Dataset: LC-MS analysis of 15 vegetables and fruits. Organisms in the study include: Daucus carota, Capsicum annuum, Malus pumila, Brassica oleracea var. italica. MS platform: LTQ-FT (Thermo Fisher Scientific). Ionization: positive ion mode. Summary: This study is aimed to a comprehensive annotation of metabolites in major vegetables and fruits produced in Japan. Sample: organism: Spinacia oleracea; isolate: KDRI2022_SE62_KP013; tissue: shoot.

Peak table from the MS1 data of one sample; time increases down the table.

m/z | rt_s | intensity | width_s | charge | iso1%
515.322 | 4314 | 8.3e5 | 20 | 1 | 31
715.327 | 4314 | 2.9e5 | 27 | 1 | 36
1353.747 | 4314 | 2.7e5 | 17 | 1 | 75
261.221 | 4314 | 2.4e5 | 20 | 1 | 17
335.258 | 4314 | 2.4e5 | 20 | 1 | 24
821.416 | 4314 | 2.3e5 | 17 | 1 | 47
809.396 | 4325 | 7.7e5 | 32 | 1 | 46
733.379 | 4325 | 2.4e5 | 35 | 1 | 46
823.374 | 4334 | 8.8e5 | 46 | 1 | 46
840.400 | 4338 | 2.5e5 | 39 | 1 | 50
485.287 | 4340 | 3.5e5 | 78 | 1 | 26
387.180 | 4361 | 7.4e5 | 23 | 1 | 24
404.206 | 4361 | 3.7e5 | 26 | 1 | 25
790.379 | 4361 | 3.4e5 | 23 | 1 | 57
525.246 | 4381 | 2.7e5 | 21 | 1 | 29
469.279 | 4385 | 1.8e6 | 20 | 1 | 27
325.237 | 4385 | 1.7e6 | 20 | 1 | 22
504.316 | 4385 | 1.0e6 | 17 | 1 | 29
487.290 | 4385 | 5.3e5 | 20 | 1 | 28
627.280 | 4392 | 1.0e6 | 23 | 1 | 43
353.268 | 4395 | 3.7e6 | 22 | 1 | 22
677.373 | 4395 | 2.9e6 | 22 | 1 | 38
694.399 | 4395 | 2.2e6 | 25 | 1 | 37
515.321 | 4395 | 1.3e6 | 22 | 1 | 27
659.363 | 4395 | 9.9e5 | 22 | 1 | 35
1353.741 | 4395 | 4.0e5 | 16 | 1 | 70
497.310 | 4395 | 3.3e5 | 22 | 1 | 31
261.221 | 4395 | 3.3e5 | 22 | 1 | 23
839.430 | 4395 | 2.4e5 | 13 | - | -
699.355 | 4395 | 2.0e5 | 37 | - | -
715.328 | 4398 | 3.2e5 | 37 | - | -
929.450 | 4404 | 1.3e6 | 21 | 1 | 54
253.085 | 4407 | 2.1e7 | 28 | 1 | 18
505.163 | 4409 | 5.3e5 | 21 | 1 | 34
677.021 | 4409 | 2.4e5 | 39 | - | -
673.218 | 4409 | 2.1e5 | 35 | - | -
364.320 | 4423 | 5.3e6 | 19 | 1 | 25
305.247 | 4423 | 3.3e5 | 19 | 1 | 19
476.276 | 4430 | 4.1e6 | 21 | 1 | 27
951.545 | 4430 | 3.9e5 | 21 | 1 | 50
335.258 | 4434 | 3.0e5 | 21 | 1 | 22
1102.552 | 4434 | 2.0e5 | 20 | 1 | 68
627.280 | 4438 | 1.0e6 | 24 | 1 | 40
962.558 | 4443 | 2.4e5 | 19 | 1 | 48
325.237 | 4453 | 1.8e6 | 21 | 1 | 20
504.316 | 4453 | 1.2e6 | 21 | 1 | 27
487.290 | 4453 | 6.2e5 | 21 | 1 | 27
525.245 | 4453 | 3.9e5 | 29 | 1 | 29
469.279 | 4453 | 3.4e5 | 21 | 1 | 26
990.600 | 4453 | 2.2e5 | 18 | 1 | 53
509.272 | 4453 | 2.0e5 | 29 | 1 | 28
476.276 | 4506 | 9.0e6 | 27 | 1 | 26
951.547 | 4506 | 1.2e6 | 19 | 1 | 52
629.297 | 4515 | 6.0e5 | 25 | 1 | 38
297.075 | 4547 | 2.5e5 | 29 | 1 | 17
696.416 | 4568 | 2.1e5 | 20 | 1 | 35
359.076 | 4572 | 3.7e5 | 30 | 1 | 20
518.323 | 4583 | 1.1e7 | 25 | 1 | 30
1035.641 | 4583 | 1.6e6 | 25 | 1 | 58
366.336 | 4615 | 2.7e5 | 24 | 1 | 26
518.323 | 4666 | 1.9e7 | 26 | 1 | 29
1035.641 | 4666 | 4.1e6 | 22 | 1 | 58
520.267 | 4676 | 2.7e5 | 31 | 1 | 27
337.273 | 4711 | 3.7e5 | 25 | 1 | 21
478.292 | 4716 | 4.9e6 | 25 | 1 | 26
955.578 | 4716 | 4.7e5 | 21 | 1 | 52
599.409 | 4716 | 2.2e5 | 21 | 1 | 46
440.277 | 4733 | 2.1e5 | 24 | 1 | 24
672.416 | 4756 | 3.7e5 | 24 | 1 | 34
655.390 | 4756 | 3.2e5 | 24 | 1 | 33
331.284 | 4756 | 2.0e5 | 24 | 1 | 20
342.336 | 4769 | 3.7e5 | 19 | 1 | 23
358.367 | 4779 | 3.4e5 | 23 | 1 | 23
478.292 | 4795 | 7.9e6 | 26 | 1 | 27
955.579 | 4795 | 1.0e6 | 19 | 1 | 50
439.357 | 4828 | 3.1e5 | 42 | 1 | 32
810.426 | 4828 | 2.3e5 | 32 | 1 | 45
353.268 | 4851 | 2.2e6 | 27 | 1 | 24
497.310 | 4851 | 1.8e6 | 19 | 1 | 31
532.348 | 4851 | 1.4e6 | 27 | 1 | 31
515.321 | 4851 | 4.6e5 | 23 | 1 | 30
553.277 | 4851 | 4.4e5 | 27 | 1 | 29
537.304 | 4851 | 2.2e5 | 27 | 1 | 30
261.221 | 4851 | 2.1e5 | 27 | 1 | 19
672.416 | 4868 | 3.9e5 | 22 | 1 | 34
331.284 | 4868 | 2.1e5 | 22 | 1 | 19
655.389 | 4868 | 2.1e5 | 22 | 1 | 33
485.287 | 4876 | 3.3e5 | 91 | 1 | 24
353.268 | 4920 | 2.5e6 | 24 | 1 | 23
553.277 | 4920 | 4.6e5 | 35 | 1 | 32
261.221 | 4920 | 3.0e5 | 24 | 1 | 18
1046.663 | 4920 | 2.1e5 | 24 | 1 | 65
520.339 | 4925 | 6.8e6 | 28 | 1 | 29
532.348 | 4925 | 1.4e6 | 28 | 1 | 31
515.321 | 4925 | 6.3e5 | 28 | 1 | 32
497.311 | 4925 | 4.8e5 | 28 | 1 | 32
583.415 | 4929 | 8.6e5 | 25 | 1 | 47
1039.674 | 4929 | 2.7e5 | 25 | 1 | 53
423.274 | 4934 | 3.9e5 | 26 | 1 | 27
454.293 | 4942 | 4.5e5 | 25 | 1 | 23
